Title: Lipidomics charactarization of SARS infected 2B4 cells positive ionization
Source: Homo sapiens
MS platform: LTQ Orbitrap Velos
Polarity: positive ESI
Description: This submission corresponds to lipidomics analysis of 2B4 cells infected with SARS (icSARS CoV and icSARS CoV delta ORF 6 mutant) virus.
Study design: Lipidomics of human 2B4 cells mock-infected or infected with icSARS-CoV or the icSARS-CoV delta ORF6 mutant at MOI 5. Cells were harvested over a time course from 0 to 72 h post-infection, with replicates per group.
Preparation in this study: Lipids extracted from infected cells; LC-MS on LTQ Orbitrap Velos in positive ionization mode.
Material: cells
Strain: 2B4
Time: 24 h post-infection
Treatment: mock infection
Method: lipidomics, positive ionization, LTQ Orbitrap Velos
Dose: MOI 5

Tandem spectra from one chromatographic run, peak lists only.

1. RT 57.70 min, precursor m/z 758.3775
m/z (Th)	Abund
184.0378	800
339.3329	105
364.2397	193
367.3079	141
390.2658	26
392.2762	551
395.3391	68
420.3109	549
446.3021	25
503.0250	36
617.6663	26
698.4907	41
740.6459	226
758.3879	999

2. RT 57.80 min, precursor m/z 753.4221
m/z (Th)	Abund
339.9662	200
361.3398	318
379.3710	999
736.3324	492

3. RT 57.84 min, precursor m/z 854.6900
m/z (Th)	Abund
184.0199	999
184.9188	76
592.5582	28
655.6847	74
671.7126	23
713.7015	337
757.6660	20
794.7889	79
795.6539	74
796.7509	73
836.9072	25
837.6754	21

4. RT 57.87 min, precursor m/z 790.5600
m/z (Th)	Abund
183.9943	555
184.9855	69
605.5361	999
606.1482	40
649.5101	103
731.4965	23
747.5056	32
772.6423	21

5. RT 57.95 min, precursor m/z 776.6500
m/z (Th)	Abund
184.0331	999
185.0156	80
186.0386	24
385.2763	190
387.2926	55
390.2787	131
392.3060	503
577.5748	73
591.5851	213
635.6010	81
652.6618	37
733.5662	31
758.5844	103

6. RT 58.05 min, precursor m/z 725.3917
m/z (Th)	Abund
333.3419	250
339.9886	203
351.3342	999
361.2704	90
362.2672	114
364.2652	430
365.2578	319
601.5508	20
627.5511	37
666.5467	217
681.5142	36
706.8865	33
707.7717	275
708.4171	520

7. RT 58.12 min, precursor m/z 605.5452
m/z (Th)	Abund
247.2118	49
264.2355	775
265.2225	552
267.2094	64
282.2428	84
283.2523	37
321.2362	37
340.3409	49
341.3223	49
574.6427	81
575.6255	161
586.6145	499
587.6104	999
588.4240	49

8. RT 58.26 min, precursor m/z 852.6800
m/z (Th)	Abund
184.0719	999
425.3953	62
711.6224	41
852.6826	620

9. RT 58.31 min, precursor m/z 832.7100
m/z (Th)	Abund
184.0083	35
266.9409	29
281.0024	60
355.0300	251
356.0540	62
429.0858	34
503.1220	42
668.7223	98
669.7040	282
670.6951	999
671.5633	20
773.5173	25
814.9052	35

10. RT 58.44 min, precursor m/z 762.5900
m/z (Th)	Abund
184.0160	999
185.0015	216
186.0078	87
378.2603	24
577.5190	223
621.5513	35

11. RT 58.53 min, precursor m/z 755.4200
m/z (Th)	Abund
340.0851	170
341.0417	70
342.0192	138
361.3492	316
363.4211	211
379.4020	999
380.4026	586
381.4357	710
392.3260	178
393.3426	196
614.6970	331
696.6110	264
737.7450	342
738.4489	816

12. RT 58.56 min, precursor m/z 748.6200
m/z (Th)	Abund
183.9983	999
184.9279	75
364.2368	449
385.2412	180
390.2634	47
563.5804	23
606.6234	21
607.5715	160
705.5066	20
730.5455	95
748.6191	24

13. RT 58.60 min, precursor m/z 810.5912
m/z (Th)	Abund
183.9973	332
264.1878	35
363.2531	33
420.3036	88
448.3427	164
618.6324	56
625.5430	73
630.6287	999
632.6615	106
648.6332	430
669.6313	89
750.5428	51
751.5458	221
792.6459	73

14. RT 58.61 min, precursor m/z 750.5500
m/z (Th)	Abund
184.0719	999
185.0755	258
186.0761	109
266.2817	21
361.2715	21
364.2577	31
387.2856	117

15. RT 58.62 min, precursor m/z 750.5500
m/z (Th)	Abund
184.0460	197
185.0358	61
186.0600	31
359.3287	75
361.2628	180
364.2579	999
365.2383	82
366.3718	33
387.2920	495
390.2670	823
392.2772	269
609.5017	129
707.5898	28
732.5922	323

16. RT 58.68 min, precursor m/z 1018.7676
m/z (Th)	Abund
442.3473	242
583.4973	354
636.2798	271
660.4391	237
676.7530	999
856.7798	404
866.9204	495
930.0200	251
933.5423	623
936.7449	231
957.2056	345
1000.7102	970
1001.3433	357
1002.1340	412

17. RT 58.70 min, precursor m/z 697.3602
m/z (Th)	Abund
305.3753	142
311.3074	45
323.3096	999
339.9728	215
573.5624	118
599.5090	48
638.6092	26
641.5884	48
678.8813	110
679.7275	329
680.3559	738

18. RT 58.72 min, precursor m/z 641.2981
m/z (Th)	Abund
249.2114	24
267.2328	442
283.3023	35
288.3143	23
339.9819	147
355.3592	51
585.4138	39
622.6585	356
624.0780	999
624.7834	35

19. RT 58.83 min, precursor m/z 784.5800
m/z (Th)	Abund
184.0173	999
185.0036	47
390.2602	87
392.2898	167
393.3964	66
446.3226	72
448.4318	41
599.5060	42
601.5283	53
643.6059	81
724.6859	101
725.5526	437
766.7285	91
767.6132	32

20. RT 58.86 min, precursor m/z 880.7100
m/z (Th)	Abund
184.0107	999
185.0432	62
282.9391	40
286.9557	61
579.6407	88
592.5741	42
607.7128	39
621.5266	116
738.7177	55
739.6885	675
793.6262	65
821.6744	75
863.0177	57
863.6420	60

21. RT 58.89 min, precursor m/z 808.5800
m/z (Th)	Abund
184.0167	999
361.2598	84
389.3086	66
392.2585	128
420.3113	215
448.3815	428
537.5826	101
625.5739	120
628.6216	119
646.7191	63
667.7111	168
683.7037	107
749.5442	695
790.6670	131

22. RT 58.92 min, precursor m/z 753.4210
m/z (Th)	Abund
339.9785	170
361.3375	353
362.2529	54
364.2314	30
365.3141	24
379.3540	999
390.3066	20
392.2900	221
393.2745	168
612.6096	30
709.6206	22
734.6426	22
735.7604	164
736.4280	329

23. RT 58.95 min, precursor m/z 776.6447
m/z (Th)	Abund
184.0229	999
184.9794	42
385.2419	87
387.2659	20
390.2725	59
392.2946	250
577.6248	35
591.5820	114
635.6265	74
758.5770	51

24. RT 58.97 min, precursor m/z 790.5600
m/z (Th)	Abund
184.0100	295
185.0016	42
605.5668	999
649.5547	106

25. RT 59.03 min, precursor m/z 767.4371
m/z (Th)	Abund
184.0210	714
185.0088	63
339.9443	145
375.3658	368
393.3592	999
625.5688	81
626.5591	970
627.5369	50
642.6203	80
707.5471	176
708.5397	163
711.5049	56
749.5374	130
750.4457	352

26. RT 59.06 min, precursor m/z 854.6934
m/z (Th)	Abund
184.0138	639
185.1104	46
655.5818	78
711.6403	55
712.6840	108
713.6537	999
794.7008	96
795.6146	183
796.6458	77
837.5715	20

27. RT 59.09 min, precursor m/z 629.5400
m/z (Th)	Abund
189.1029	31
264.2374	94
267.2587	55
271.1768	109
289.2208	67
327.3047	38
341.2739	999
342.2746	415
343.2739	266
345.2662	272
555.5259	40
573.5808	36
611.5994	66
612.5778	47

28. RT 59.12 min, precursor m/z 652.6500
m/z (Th)	Abund
95.0848	63
97.1003	31
109.1003	44
123.1159	22
266.2820	406
267.2855	144
284.2923	497
285.2958	41
302.3029	76
368.3857	259
616.6331	72
633.6302	87
634.6439	999
652.6486	99

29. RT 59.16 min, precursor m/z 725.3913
m/z (Th)	Abund
333.3074	240
340.0332	221
351.3033	999
361.2356	119
362.2293	152
364.2342	511
365.2516	430
627.6252	34
666.5063	251
682.5464	28
707.5220	230
708.3506	653

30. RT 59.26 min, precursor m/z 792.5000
m/z (Th)	Abund
184.0098	447
184.9877	47
321.9801	197
323.0070	44
417.4617	172
418.4594	477
435.4666	403
436.4597	999
606.6147	51
607.6153	250
651.5644	529
733.5394	48
774.6810	108
775.4955	252

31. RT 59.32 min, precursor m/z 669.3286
m/z (Th)	Abund
295.2503	164
339.9779	41
632.6628	47
633.6740	38
650.6684	999
651.6767	806
652.3227	220

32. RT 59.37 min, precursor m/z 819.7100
m/z (Th)	Abund
184.0266	999
185.0312	230
185.9989	67
800.7633	67
801.7622	116

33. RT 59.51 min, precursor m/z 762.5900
m/z (Th)	Abund
184.0165	999
185.0083	232
186.0188	83
378.2715	21
577.5670	224
621.4910	21

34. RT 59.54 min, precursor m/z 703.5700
m/z (Th)	Abund
184.0037	999
184.7747	22
339.3146	30
340.2825	31
364.2386	106
365.2474	99
685.5515	195

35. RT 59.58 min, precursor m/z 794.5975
m/z (Th)	Abund
184.0575	902
184.9809	52
264.2706	59
436.5259	28
521.6649	29
523.5920	90
526.3618	25
614.6725	141
632.7387	34
653.6157	999
735.6897	325
776.6852	64
777.5919	33
794.6017	125

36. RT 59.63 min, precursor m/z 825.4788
m/z (Th)	Abund
184.0131	54
451.4506	850
452.1659	41
549.5325	90
550.5198	147
551.5089	32
580.4943	37
644.6909	56
684.6409	48
765.6257	91
766.6379	74
807.7721	126
808.4940	999
809.1334	30

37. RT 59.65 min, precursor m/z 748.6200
m/z (Th)	Abund
184.0242	999
185.0185	63
186.0492	26
359.2474	22
364.2600	701
385.2948	282
390.2692	64
563.5734	49
606.6096	29
607.6040	210
705.5292	26
730.5201	131

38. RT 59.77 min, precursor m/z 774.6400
m/z (Th)	Abund
184.0088	999
185.0161	26
385.3396	44
390.2625	122
633.6118	190
731.5103	98
756.6440	25

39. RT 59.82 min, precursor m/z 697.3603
m/z (Th)	Abund
305.2910	159
311.3126	43
323.2856	999
339.9715	271
573.5016	72
599.5706	48
641.5291	66
678.7751	642
679.7147	948
680.3399	912

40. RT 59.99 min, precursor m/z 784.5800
m/z (Th)	Abund
183.9794	999
184.9906	36
390.1835	44
392.2534	91
393.2632	29
446.3052	64
448.4212	20
599.5646	29
601.5916	49
643.6186	51
724.5175	107
725.5047	414
766.5838	51
767.6551	21

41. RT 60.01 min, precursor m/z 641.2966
m/z (Th)	Abund
264.3050	46
267.2144	533
283.3036	38
284.3020	24
292.2736	220
293.3016	41
340.1206	174
341.3076	24
355.3694	70
585.5014	30
622.6469	180
624.1693	999
624.7993	34

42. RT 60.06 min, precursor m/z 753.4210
m/z (Th)	Abund
339.9901	173
361.3306	373
362.2505	59
364.2291	45
365.2963	27
379.3475	999
390.2511	24
392.2787	271
393.2875	202
612.5660	26
709.6287	23
734.6956	41
735.7386	173
736.4329	370

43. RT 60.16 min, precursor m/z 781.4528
m/z (Th)	Abund
339.9932	121
389.3917	382
407.3817	999
656.6607	100
657.6382	66
721.5177	23
764.2979	310

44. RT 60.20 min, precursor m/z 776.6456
m/z (Th)	Abund
184.0039	999
184.9440	56
385.2563	194
387.2518	51
390.2591	135
392.2862	559
577.5364	88
591.5703	282
635.5721	105
733.6732	29
758.5900	114

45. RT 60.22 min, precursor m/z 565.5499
m/z (Th)	Abund
127.0684	156
141.0633	169
155.0920	183
169.1059	248
183.1266	212
197.1501	212
239.1935	155
253.2198	440
281.2581	147
291.2712	330
297.2433	352
309.2385	999
547.5189	106
565.5577	531

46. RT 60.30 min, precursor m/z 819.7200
m/z (Th)	Abund
184.0144	999
185.0152	229
186.0105	64
634.6033	21
800.7410	60
801.7338	106

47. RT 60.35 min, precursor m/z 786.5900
m/z (Th)	Abund
183.9868	999
339.2130	47
364.2994	28
392.2557	597
395.3022	187
420.2906	70
448.3195	247
474.3473	59
601.5341	25
645.5944	22
768.6362	138

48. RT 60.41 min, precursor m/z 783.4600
m/z (Th)	Abund
184.0133	105
339.9815	137
340.9703	70
341.9731	129
389.3987	355
390.3838	213
391.4092	309
407.3912	999
408.4310	575
409.4354	908
723.5005	212
724.5022	125
765.4916	139
766.4146	598

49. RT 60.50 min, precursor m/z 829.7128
m/z (Th)	Abund
184.0259	999
184.8982	40
630.6336	41
667.7672	124
688.6594	188
771.5380	53
811.7474	222
829.7177	31

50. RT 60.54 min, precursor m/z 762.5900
m/z (Th)	Abund
184.0162	999
185.0160	239
185.9984	89
378.2435	26
577.5543	294
621.5997	96
762.5967	40

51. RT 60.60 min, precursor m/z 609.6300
m/z (Th)	Abund
95.0849	23
97.1005	48
111.1161	27
268.2981	999
269.3013	676
286.3083	149
287.3118	110
340.3549	280
341.3582	294
590.6193	75
591.6224	670

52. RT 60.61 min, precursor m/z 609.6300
m/z (Th)	Abund
268.2597	215
269.2556	169
286.2616	51
287.2524	40
340.3250	29
341.3333	29
355.0383	36
590.7173	65
591.6520	999
592.5971	37

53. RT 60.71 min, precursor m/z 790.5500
m/z (Th)	Abund
184.0329	145
185.0017	27
605.5930	999
606.2818	41
649.6154	107
731.5499	22
747.5715	23

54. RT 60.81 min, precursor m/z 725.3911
m/z (Th)	Abund
333.2970	127
340.0114	93
351.3143	467
361.2261	200
362.2554	295
364.2250	999
365.2219	846
601.5516	46
627.6094	68
666.5024	523
682.5869	35
706.8444	35
707.5736	343
708.3927	261

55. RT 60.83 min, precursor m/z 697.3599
m/z (Th)	Abund
305.2687	46
311.2728	26
323.2886	312
339.9707	78
573.5199	44
678.7018	722
679.6840	999
680.3400	312

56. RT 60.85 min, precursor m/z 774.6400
m/z (Th)	Abund
184.0177	999
185.0042	23
385.2676	50
390.2422	172
589.5564	32
633.6238	178
731.5253	111
756.5662	31

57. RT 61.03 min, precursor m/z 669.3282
m/z (Th)	Abund
295.2473	108
339.9660	37
463.5558	22
650.6921	999
651.6605	962
652.3210	163

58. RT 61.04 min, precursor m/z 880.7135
m/z (Th)	Abund
184.0720	999
880.7139	860

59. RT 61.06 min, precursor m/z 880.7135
m/z (Th)	Abund
184.0090	225
579.6456	27
621.6363	27
739.7179	999
793.5233	22
821.6679	93

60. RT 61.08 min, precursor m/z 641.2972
m/z (Th)	Abund
249.2725	35
267.2400	512
283.2527	164
284.2910	38
292.3239	27
340.0148	145
355.3667	57
584.4913	20
585.4966	57
604.7638	20
622.6780	311
624.1241	999
624.8690	20

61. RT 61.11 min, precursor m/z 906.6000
m/z (Th)	Abund
184.0129	999
184.9541	62
577.6555	73
605.6434	76
607.6390	111
646.5670	100
650.7440	65
723.7334	54
765.7185	903
766.5826	50
770.6968	82
847.8582	85
888.6797	46
889.8015	115

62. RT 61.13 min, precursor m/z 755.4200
m/z (Th)	Abund
361.3487	257
363.3288	454
364.3189	227
379.3486	903
380.3437	537
381.3458	699
392.2792	450
393.3022	487
572.5729	199
614.5513	730
695.4849	401
696.5169	999
737.5586	465
738.4537	823

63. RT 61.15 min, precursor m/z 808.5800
m/z (Th)	Abund
184.0171	999
392.3773	61
420.3503	92
448.3793	133
535.5471	72
537.5020	134
625.5441	116
628.7281	106
667.6955	130
749.5688	766
750.5965	58
765.7101	75
790.6475	79
791.5850	135

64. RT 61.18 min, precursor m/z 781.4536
m/z (Th)	Abund
339.9720	140
389.4029	357
392.3663	24
407.4063	999
656.6830	37
657.7271	21
721.5516	28
722.5649	26
764.3270	311

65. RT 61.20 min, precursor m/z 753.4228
m/z (Th)	Abund
339.9807	162
361.3524	375
362.2682	61
364.2084	58
365.2308	34
379.3676	999
390.2748	22
392.2878	307
393.2993	228
612.6049	35
709.6196	22
734.5648	24
735.7556	168
736.4188	353

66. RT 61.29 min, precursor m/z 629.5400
m/z (Th)	Abund
163.0325	35
203.1377	33
264.2088	37
267.1771	46
271.1988	106
289.1895	83
327.2087	32
341.2767	999
342.2794	418
343.2520	246
345.2466	263
555.5018	41
611.5457	43
612.4764	35

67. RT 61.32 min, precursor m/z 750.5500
m/z (Th)	Abund
184.0047	98
266.2844	24
359.2421	101
361.2512	216
364.2349	999
365.2443	75
366.1842	32
386.2993	24
387.2731	444
390.2562	843
392.2412	329
609.5423	139
626.5861	34
732.5496	377

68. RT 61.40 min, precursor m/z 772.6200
m/z (Th)	Abund
183.9918	999
184.9706	32
504.3541	33
600.6240	37
631.5901	210
649.5723	22
713.5098	39
729.5149	160
730.5298	27
754.8468	24
755.6459	26
772.6224	45

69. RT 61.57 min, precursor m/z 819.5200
m/z (Th)	Abund
184.0008	803
185.0004	160
186.0306	21
321.9607	117
445.4680	536
463.4579	999
634.6709	49
673.7688	22
678.7292	25
695.7192	26
759.5451	35
800.7433	93
801.8831	108
802.5725	118

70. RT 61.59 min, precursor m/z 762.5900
m/z (Th)	Abund
184.0151	999
184.9874	237
186.0002	89
378.3311	30
577.5274	350
621.6274	205

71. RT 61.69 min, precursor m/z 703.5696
m/z (Th)	Abund
184.0000	999
339.2602	26
340.2481	25
364.2338	124
365.2676	117
685.6024	195

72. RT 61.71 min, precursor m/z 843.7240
m/z (Th)	Abund
184.0182	831
184.8851	29
459.2426	36
505.2097	80
658.6788	25
680.7260	140
681.7248	999
719.6915	27
825.7190	272

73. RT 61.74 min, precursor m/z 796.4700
m/z (Th)	Abund
183.9893	999
339.9815	68
404.4166	166
421.4123	111
422.4162	422
523.4584	174
537.5734	54
551.5903	93
616.6993	52
655.5844	606
736.5598	64
737.5359	339
778.7906	90
779.4835	133

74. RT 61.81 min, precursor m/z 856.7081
m/z (Th)	Abund
184.0293	999
281.1241	25
575.5051	50
579.5399	25
580.5547	31
581.5349	27
592.5270	30
599.6000	33
601.4434	65
715.6948	288
769.5875	23
796.6718	40
797.5955	33
838.7938	35

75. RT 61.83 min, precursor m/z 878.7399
m/z (Th)	Abund
184.0009	20
579.4729	708
603.5494	999
819.6466	80
861.6095	169

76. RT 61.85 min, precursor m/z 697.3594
m/z (Th)	Abund
305.3556	125
311.2657	34
323.3091	615
339.9580	135
573.4682	44
599.5125	42
641.5176	66
661.7836	37
678.7332	699
679.7328	999
680.3548	534

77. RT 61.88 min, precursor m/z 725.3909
m/z (Th)	Abund
333.3291	117
340.0357	96
351.3401	606
361.2418	261
362.2607	323
364.2510	999
365.2487	854
584.5610	29
601.6215	40
627.5586	76
666.5332	583
682.4860	72
707.5050	435
708.4043	370

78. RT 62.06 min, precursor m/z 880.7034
m/z (Th)	Abund
184.0163	999
579.5241	124
580.4867	170
581.4767	265
594.5248	44
603.5937	78
604.5801	275
605.5781	432
621.5864	89
739.6809	334
793.5758	38
821.7010	166
862.6080	44
863.7089	137

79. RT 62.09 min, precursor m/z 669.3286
m/z (Th)	Abund
277.2686	75
283.2257	36
284.2952	21
295.2225	886
311.2445	51
339.9383	278
544.5463	75
545.4909	85
613.4374	26
633.6016	30
650.6605	999
651.6574	892
652.3040	948

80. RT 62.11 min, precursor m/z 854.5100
m/z (Th)	Abund
184.0255	96
479.5005	227
480.5142	830
554.4643	53
577.5630	84
578.5611	246
579.5530	245
580.4877	112
581.4993	70
713.6881	68
794.6628	197
795.6602	87
836.9125	188
837.5432	999

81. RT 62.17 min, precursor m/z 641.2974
m/z (Th)	Abund
249.2902	27
255.2955	61
267.2368	457
283.2587	300
284.2559	77
311.2735	63
312.2724	27
339.9799	143
341.3080	29
355.3629	111
585.4224	54
622.6370	157
624.1337	999
624.9380	34

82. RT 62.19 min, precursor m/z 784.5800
m/z (Th)	Abund
184.0194	999
185.0951	42
390.3954	43
392.2426	63
408.4697	34
446.3160	37
599.4876	62
601.5562	83
643.6902	61
724.5529	104
725.5418	582
741.6874	36
766.7910	56
767.5701	29

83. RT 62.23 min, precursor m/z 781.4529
m/z (Th)	Abund
184.0000	56
339.9687	152
389.3832	448
392.2692	91
393.2675	58
407.4157	999
420.2864	47
421.3149	53
640.6373	77
656.6918	101
657.6290	80
721.4827	145
722.6203	134
764.2711	380

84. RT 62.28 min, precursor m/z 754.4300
m/z (Th)	Abund
339.9658	175
361.3512	137
362.3313	404
363.2726	307
379.3362	310
380.3578	850
392.2709	999
393.2773	458
394.2996	237
571.5291	145
613.5628	786
695.5950	980
736.7483	494
737.4471	301

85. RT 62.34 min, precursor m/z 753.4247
m/z (Th)	Abund
339.9747	182
361.3120	473
362.2422	160
364.2561	100
365.2558	71
379.3492	999
390.2910	53
392.2801	646
393.2687	553
612.5700	75
697.6722	44
734.5972	54
735.7773	358
736.4567	338

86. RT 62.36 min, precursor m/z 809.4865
m/z (Th)	Abund
184.0324	291
184.9482	33
339.9973	115
417.4548	439
435.4618	999
537.5607	21
625.6309	46
626.5929	25
628.7570	23
749.5648	272
750.5956	169
791.8791	65
792.5253	189

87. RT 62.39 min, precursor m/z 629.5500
m/z (Th)	Abund
203.1379	41
264.2740	42
267.2084	46
270.1983	33
271.2151	88
289.2299	66
327.3634	39
341.2840	999
342.2811	403
343.2821	255
345.2459	263
346.1943	37
555.5819	43
611.6377	52

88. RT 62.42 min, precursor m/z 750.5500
m/z (Th)	Abund
183.9963	75
266.2545	27
359.3195	95
361.2605	222
364.2347	999
365.2440	67
366.2177	30
387.2791	439
390.2694	852
392.2629	331
609.5485	142
626.5529	44
707.5200	29
732.5461	347

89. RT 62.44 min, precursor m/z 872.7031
m/z (Th)	Abund
183.9952	999
282.9428	27
575.5439	31
590.5739	22
599.6439	22
608.4973	38
612.5054	22
687.6877	110
710.7844	104
757.5966	44
771.4911	49
813.6330	41
854.8099	45
855.7106	45

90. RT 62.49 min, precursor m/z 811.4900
m/z (Th)	Abund
184.0118	446
340.0244	142
417.4250	427
418.4222	270
419.4215	399
435.4227	999
436.4409	665
437.4335	892
630.6367	267
631.6951	158
751.5596	315
752.5338	184
793.6287	161
794.4390	408

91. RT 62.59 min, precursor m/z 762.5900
m/z (Th)	Abund
184.0020	999
184.9882	229
186.0088	86
378.2472	42
577.5436	360
621.6631	113
